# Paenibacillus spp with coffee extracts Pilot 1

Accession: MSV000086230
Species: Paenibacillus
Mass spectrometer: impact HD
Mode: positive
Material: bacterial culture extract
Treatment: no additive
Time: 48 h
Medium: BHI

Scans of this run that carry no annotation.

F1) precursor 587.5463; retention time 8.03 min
m/z 90.9419 intensiteit 4 | m/z 104.9593 intensiteit 2 | m/z 172.9553 intensiteit 3 | m/z 184.8652 intensiteit 2 | m/z 186.9733 intensiteit 4 | m/z 200.9262 intensiteit 2 |
m/z 254.9616 intensiteit 3 | m/z 519.2594 intensiteit 50 | m/z 520.2610 intensiteit 16 | m/z 521.2693 intensiteit 3 | m/z 585.3329 intensiteit 2 | m/z 585.4484 intensiteit 13 |
m/z 585.5269 intensiteit 3 | m/z 587.5482 intensiteit 100

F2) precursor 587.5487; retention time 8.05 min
m/z 104.9607 intensiteit 4 | m/z 172.9568 intensiteit 3 | m/z 184.8681 intensiteit 3 | m/z 186.9722 intensiteit 3 | m/z 200.9319 intensiteit 3 | m/z 485.3531 intensiteit 2 |
m/z 514.4568 intensiteit 3 | m/z 519.2584 intensiteit 37 | m/z 520.2623 intensiteit 9 | m/z 521.2676 intensiteit 5 | m/z 529.3893 intensiteit 2 | m/z 585.4492 intensiteit 17 |
m/z 585.5319 intensiteit 3 | m/z 587.5482 intensiteit 100

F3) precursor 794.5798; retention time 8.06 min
m/z 104.9582 intensiteit 3 | m/z 138.0275 intensiteit 4 | m/z 168.0398 intensiteit 4 | m/z 186.9706 intensiteit 3 | m/z 254.9687 intensiteit 4 | m/z 284.0919 intensiteit 3 |
m/z 524.3177 intensiteit 20 | m/z 525.3212 intensiteit 6 | m/z 552.3525 intensiteit 6 | m/z 553.3525 intensiteit 4 | m/z 753.2707 intensiteit 6 | m/z 753.5083 intensiteit 3 |
m/z 753.7761 intensiteit 3 | m/z 794.5796 intensiteit 100

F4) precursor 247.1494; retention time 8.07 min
m/z 107.0291 intensiteit 5 | m/z 124.0566 intensiteit 100 | m/z 125.0604 intensiteit 9 | m/z 148.0600 intensiteit 24 | m/z 165.0880 intensiteit 15 | m/z 189.0916 intensiteit 4

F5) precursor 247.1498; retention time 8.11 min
m/z 83.0237 intensiteit 4 | m/z 107.0276 intensiteit 8 | m/z 124.0573 intensiteit 100 | m/z 125.0585 intensiteit 7 | m/z 148.0597 intensiteit 29 | m/z 149.0547 intensiteit 6 |
m/z 165.0883 intensiteit 10 | m/z 184.8656 intensiteit 4 | m/z 189.0895 intensiteit 4

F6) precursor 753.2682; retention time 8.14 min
m/z 88.0773 intensiteit 14 | m/z 172.9556 intensiteit 5 | m/z 226.9344 intensiteit 5 | m/z 240.9507 intensiteit 7 | m/z 254.9636 intensiteit 8 | m/z 519.2589 intensiteit 6 |
m/z 619.5312 intensiteit 5 | m/z 685.4350 intensiteit 71 | m/z 686.4381 intensiteit 36 | m/z 687.4425 intensiteit 10 | m/z 738.5024 intensiteit 5 | m/z 739.0187 intensiteit 5 |
m/z 739.2664 intensiteit 6 | m/z 753.2679 intensiteit 100

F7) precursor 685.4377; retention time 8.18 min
m/z 685.4371 intensiteit 100

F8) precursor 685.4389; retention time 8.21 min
m/z 685.4386 intensiteit 100

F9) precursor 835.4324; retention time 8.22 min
m/z 173.0544 intensiteit 4 | m/z 685.4388 intensiteit 100 | m/z 686.4418 intensiteit 40 | m/z 687.4459 intensiteit 12 | m/z 688.4455 intensiteit 2

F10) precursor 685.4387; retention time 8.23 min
m/z 685.4386 intensiteit 100

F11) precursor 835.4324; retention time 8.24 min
m/z 685.4391 intensiteit 100 | m/z 686.4415 intensiteit 45 | m/z 687.4428 intensiteit 11

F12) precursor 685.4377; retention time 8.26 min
m/z 685.4373 intensiteit 100

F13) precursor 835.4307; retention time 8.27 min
m/z 173.0542 intensiteit 3 | m/z 685.4367 intensiteit 100 | m/z 686.4404 intensiteit 47 | m/z 687.4445 intensiteit 10

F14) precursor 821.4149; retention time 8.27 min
m/z 158.1284 intensiteit 3 | m/z 685.4371 intensiteit 100 | m/z 686.4401 intensiteit 47 | m/z 687.4469 intensiteit 10

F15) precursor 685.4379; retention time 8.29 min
m/z 685.4376 intensiteit 100

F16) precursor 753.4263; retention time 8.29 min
m/z 88.0764 intensiteit 10 | m/z 685.4366 intensiteit 100 | m/z 686.4409 intensiteit 51 | m/z 687.4431 intensiteit 11

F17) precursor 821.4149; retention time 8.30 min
m/z 685.4376 intensiteit 100 | m/z 686.4407 intensiteit 42 | m/z 687.4437 intensiteit 11 | m/z 688.4467 intensiteit 2

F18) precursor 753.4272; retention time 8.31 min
m/z 88.0765 intensiteit 12 | m/z 685.4385 intensiteit 100 | m/z 686.4423 intensiteit 53 | m/z 687.4440 intensiteit 14

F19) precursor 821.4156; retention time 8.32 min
m/z 685.4374 intensiteit 100 | m/z 686.4402 intensiteit 49 | m/z 687.4434 intensiteit 10 | m/z 688.4453 intensiteit 2

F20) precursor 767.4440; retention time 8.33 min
m/z 101.0381 intensiteit 3 | m/z 102.0946 intensiteit 35 | m/z 103.0977 intensiteit 4 | m/z 685.4390 intensiteit 100 | m/z 686.4417 intensiteit 50 | m/z 687.4444 intensiteit 11 |
m/z 688.4526 intensiteit 2 | m/z 753.2694 intensiteit 4 | m/z 764.2763 intensiteit 4 | m/z 764.5177 intensiteit 2

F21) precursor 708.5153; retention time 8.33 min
m/z 439.1960 intensiteit 14 | m/z 440.2028 intensiteit 5 | m/z 495.2636 intensiteit 100 | m/z 496.2665 intensiteit 22 | m/z 551.3276 intensiteit 81 | m/z 552.3312 intensiteit 32 |
m/z 553.3321 intensiteit 8 | m/z 607.3903 intensiteit 74 | m/z 608.3938 intensiteit 33 | m/z 609.4027 intensiteit 12 | m/z 663.4521 intensiteit 48 | m/z 664.4573 intensiteit 26 |
m/z 665.4619 intensiteit 10 | m/z 705.5078 intensiteit 2

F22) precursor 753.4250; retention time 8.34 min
m/z 88.0764 intensiteit 10 | m/z 685.4374 intensiteit 100 | m/z 686.4398 intensiteit 51 | m/z 687.4426 intensiteit 11 | m/z 688.4456 intensiteit 2

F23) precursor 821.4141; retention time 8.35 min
m/z 685.4371 intensiteit 100 | m/z 686.4407 intensiteit 46 | m/z 687.4420 intensiteit 11

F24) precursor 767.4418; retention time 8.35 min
m/z 101.0368 intensiteit 4 | m/z 102.0943 intensiteit 36 | m/z 103.0966 intensiteit 4 | m/z 685.4377 intensiteit 100 | m/z 686.4395 intensiteit 50 | m/z 687.4426 intensiteit 12 |
m/z 764.2763 intensiteit 2 | m/z 764.5297 intensiteit 2

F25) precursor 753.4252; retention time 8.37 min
m/z 88.0761 intensiteit 9 | m/z 685.4365 intensiteit 100 | m/z 686.4398 intensiteit 48 | m/z 687.4431 intensiteit 11

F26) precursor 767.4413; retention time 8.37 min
m/z 102.0942 intensiteit 30 | m/z 685.4358 intensiteit 100 | m/z 686.4406 intensiteit 47 | m/z 687.4442 intensiteit 11 | m/z 764.2795 intensiteit 2

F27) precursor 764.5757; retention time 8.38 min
m/z 101.0374 intensiteit 6 | m/z 102.0941 intensiteit 29 | m/z 685.4362 intensiteit 100 | m/z 686.4384 intensiteit 35 | m/z 687.4411 intensiteit 5

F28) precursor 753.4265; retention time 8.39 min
m/z 88.0760 intensiteit 7 | m/z 685.4368 intensiteit 100 | m/z 686.4408 intensiteit 47 | m/z 687.4424 intensiteit 12

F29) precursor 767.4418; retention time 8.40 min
m/z 101.0372 intensiteit 3 | m/z 102.0943 intensiteit 28 | m/z 103.0963 intensiteit 2 | m/z 685.4362 intensiteit 100 | m/z 686.4420 intensiteit 46 | m/z 687.4445 intensiteit 9 |
m/z 753.2672 intensiteit 3 | m/z 753.5138 intensiteit 2

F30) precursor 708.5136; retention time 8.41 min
m/z 383.1317 intensiteit 5 | m/z 439.1958 intensiteit 18 | m/z 495.2620 intensiteit 100 | m/z 496.2684 intensiteit 25 | m/z 497.2690 intensiteit 6 | m/z 551.3267 intensiteit 88 |
m/z 552.3276 intensiteit 30 | m/z 553.3336 intensiteit 7 | m/z 607.3909 intensiteit 79 | m/z 608.3913 intensiteit 41 | m/z 663.4550 intensiteit 41 | m/z 664.4551 intensiteit 22 |
m/z 665.4617 intensiteit 6 | m/z 706.1545 intensiteit 6
